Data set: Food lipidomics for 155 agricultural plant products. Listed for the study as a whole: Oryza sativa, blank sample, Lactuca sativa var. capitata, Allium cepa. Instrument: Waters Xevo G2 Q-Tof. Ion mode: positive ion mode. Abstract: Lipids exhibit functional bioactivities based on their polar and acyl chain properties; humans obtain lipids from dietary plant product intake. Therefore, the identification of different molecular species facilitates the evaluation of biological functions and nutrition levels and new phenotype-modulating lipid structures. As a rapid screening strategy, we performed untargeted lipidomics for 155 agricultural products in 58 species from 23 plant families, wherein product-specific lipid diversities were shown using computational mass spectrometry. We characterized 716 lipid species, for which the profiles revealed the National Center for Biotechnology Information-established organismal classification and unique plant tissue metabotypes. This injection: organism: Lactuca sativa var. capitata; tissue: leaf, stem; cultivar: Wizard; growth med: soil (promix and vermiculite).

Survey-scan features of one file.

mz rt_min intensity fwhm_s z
146.976 0.41 5.6e2 3 -
213.151 0.41 4.0e2 2 -
195.137 0.42 1.1e3 4 -
144.985 0.42 5.6e2 2 -
195.125 0.42 5.5e2 2 -
203.135 0.42 5.0e2 2 -
153.089 0.42 3.1e2 2 -
179.142 0.42 1.4e3 8 -
227.108 0.42 3.1e2 4 -
144.976 0.42 4.9e2 2 -
223.131 0.42 4.0e2 2 -
161.132 0.43 7.8e2 6 -
155.977 0.43 4.5e2 3 -
293.209 0.43 4.9e2 1 -
291.193 0.44 7.9e2 5 -
207.137 0.44 4.0e2 1 -
196.989 0.44 4.0e2 2 -
170.134 0.44 3.6e2 2 -
267.197 0.45 3.9e2 2 -
228.195 0.46 8.0e2 5 -
177.051 0.46 4.0e2 2 -
225.151 0.46 3.1e2 2 -
182.128 0.47 6.5e2 3 -
180.145 0.47 4.0e2 2 -
146.979 0.47 5.9e2 2 -
197.149 0.48 6.9e2 1 -
144.987 0.48 5.0e2 3 -
170.128 0.48 7.0e2 3 -
171.146 0.48 5.8e2 2 -
149.025 0.49 4.1e2 5 -
149.931 0.49 8.9e2 8 -
283.155 0.49 5.3e2 3 -
155.972 0.49 4.6e2 4 -
179.140 0.50 9.2e2 3 -
291.202 0.50 3.1e2 1 -
255.162 0.51 8.9e2 4 -
269.194 0.52 7.5e2 3 -
155.108 0.52 3.7e2 1 -
175.144 0.53 3.5e2 3 -
197.118 0.53 3.3e2 3 -
190.958 0.54 8.1e2 7 -
195.136 0.54 4.6e2 2 -
283.184 0.54 3.4e2 2 -
194.122 0.55 6.3e2 2 -
199.170 0.55 3.1e2 2 -
197.002 0.55 7.5e2 9 -
173.156 0.55 3.6e2 1 -
149.022 0.55 4.5e2 2 -
182.987 0.56 5.4e2 1 -
255.146 0.56 4.1e2 2 -
255.163 0.56 3.6e2 2 -
267.182 0.57 4.7e2 3 -
317.207 0.57 3.1e2 2 -
249.206 0.58 9.1e2 4 -
155.976 0.58 4.4e2 2 -
269.199 0.58 5.7e2 2 -
204.139 0.58 4.8e2 3 -
196.999 0.59 6.4e2 2 -
188.957 0.59 8.6e2 7 -
182.982 0.60 3.8e2 1 -
351.245 0.60 3.3e2 2 -
267.186 0.61 5.8e2 3 -
275.205 0.63 3.3e2 2 -
170.132 0.64 4.3e2 2 -
241.206 0.64 3.3e2 4 -
144.982 0.64 1.0e3 6 -
269.177 0.64 4.1e2 1 -
268.190 0.64 4.1e2 2 -
257.187 0.64 4.1e2 3 -
268.196 0.65 3.4e2 3 -
118.086 0.65 3.0e2 3 -
270.195 0.66 3.1e2 2 -
149.023 0.66 3.1e2 2 -
149.928 0.67 5.6e2 4 -
181.122 0.67 1.4e3 7 -
155.977 0.68 6.8e2 2 -
149.931 0.69 9.2e2 4 -
171.147 0.69 4.9e2 3 -
146.977 0.70 6.4e2 2 -
182.122 0.72 3.7e2 1 -
188.959 0.73 8.2e2 6 -
295.221 0.73 3.8e2 2 -
190.950 0.73 4.2e2 2 -
185.109 0.73 3.2e2 2 -
196.140 0.73 3.9e2 3 -
270.202 0.74 3.7e2 1 -
207.162 0.75 3.2e2 3 -
195.137 0.76 9.2e2 7 -
197.002 0.76 5.6e2 3 -
155.973 0.76 4.8e2 4 -
300.090 0.76 4.1e2 3 -
187.147 0.77 4.4e2 3 -
244.263 0.77 4.4e2 2 -
146.980 0.78 3.6e2 3 -
188.954 0.79 5.9e2 1 -
295.219 0.79 4.3e2 2 -
218.156 0.79 7.0e2 3 -
187.150 0.79 4.7e2 2 -
182.983 0.80 4.4e2 2 -
288.287 0.80 1.5e3 6 1
343.226 0.80 3.1e2 3 -
202.124 0.81 4.5e2 2 -
228.066 0.81 3.0e2 2 -
233.152 0.82 6.1e2 4 -
275.199 0.83 6.7e2 3 -
144.987 0.84 3.5e2 3 -
299.094 0.84 9.2e2 3 -
170.128 0.84 5.3e2 10 -
202.121 0.84 4.5e2 2 -
244.263 0.85 3.0e2 3 -
147.932 0.85 9.7e2 8 -
190.958 0.85 7.6e2 7 -
288.290 0.86 1.2e3 4 -
146.982 0.86 3.7e2 6 -
268.179 0.86 3.5e2 2 -
304.280 0.86 4.0e2 2 -
294.209 0.86 3.0e2 2 -
153.131 0.87 3.5e2 3 -
149.023 0.87 3.5e2 4 -
144.982 0.88 1.2e3 11 -
155.975 0.88 3.7e2 3 -
294.216 0.89 4.2e2 4 -
188.959 0.89 1.1e3 4 -
209.188 0.89 4.4e2 4 -
199.107 0.90 5.0e2 1 -
149.931 0.91 9.1e2 15 -
275.201 0.91 4.8e2 4 -
118.083 0.91 3.9e2 2 -
197.001 0.92 6.0e2 9 -
599.410 0.93 3.9e2 2 -
171.151 0.93 3.9e2 7 -
324.233 0.93 3.0e2 4 -
147.929 0.93 1.1e3 2 -
453.337 0.94 6.3e2 3 -
435.291 0.94 4.0e2 2 -
454.325 0.95 6.0e2 1 -
182.989 0.95 3.0e2 2 -
294.205 0.96 5.5e2 1 -
182.120 0.96 3.2e2 3 -
188.957 0.96 7.5e2 10 -
435.298 0.96 6.1e2 2 -
221.115 0.97 6.4e2 2 -
182.981 0.98 4.3e2 4 -
453.327 0.99 8.6e2 3 -
157.098 0.99 3.5e2 3 -
171.150 1.00 3.6e2 2 -
221.118 1.00 7.0e2 4 -
144.981 1.01 7.8e2 2 -
453.318 1.01 5.2e2 3 -
197.003 1.02 3.8e2 2 -
182.989 1.04 4.0e2 1 -
172.955 1.04 3.9e2 2 -
221.121 1.05 6.1e2 2 -
207.159 1.05 3.1e2 2 -
196.998 1.05 5.1e2 4 -
144.978 1.05 4.9e2 2 -
118.083 1.05 3.4e2 2 -
277.181 1.05 3.2e2 3 -
241.209 1.06 3.4e2 2 -
203.108 1.06 4.5e2 2 -
188.963 1.07 4.5e2 2 -
316.325 1.07 3.3e2 2 -
144.982 1.08 6.5e2 7 -
221.117 1.08 3.7e2 2 -
309.220 1.08 4.0e2 6 -
170.123 1.09 4.6e2 1 -
155.980 1.09 3.8e2 3 -
277.176 1.09 4.2e2 2 -
601.407 1.09 4.2e2 5 -
600.418 1.10 7.3e2 5 -
149.029 1.10 3.3e2 2 -
169.090 1.10 3.0e2 2 -
188.959 1.11 1.0e3 4 -
197.001 1.12 5.6e2 5 -
373.245 1.12 3.1e2 3 -
297.195 1.12 3.1e2 1 -
182.987 1.14 7.1e2 2 -
147.935 1.15 5.4e2 3 -
601.419 1.15 4.8e2 2 -
149.022 1.16 5.7e2 1 -
149.932 1.17 1.0e3 3 -
220.103 1.17 4.6e2 2 -
146.985 1.17 3.4e2 6 -
373.255 1.18 6.8e2 6 -
453.298 1.18 5.4e2 2 -
220.114 1.19 9.8e2 4 -
181.127 1.19 7.1e2 2 -
144.985 1.19 5.0e2 7 -
155.977 1.19 3.9e2 1 -
181.118 1.19 3.3e2 3 -
149.100 1.19 3.0e2 2 -
277.218 1.20 8.0e2 2 -
188.954 1.20 7.7e2 2 -
149.929 1.20 5.1e2 3 -
391.266 1.21 6.1e2 2 -
149.933 1.22 7.0e2 3 -
170.130 1.22 7.6e2 7 -
694.411 1.23 5.9e2 3 -
155.047 1.23 3.4e2 1 -
694.397 1.23 1.1e3 10 -
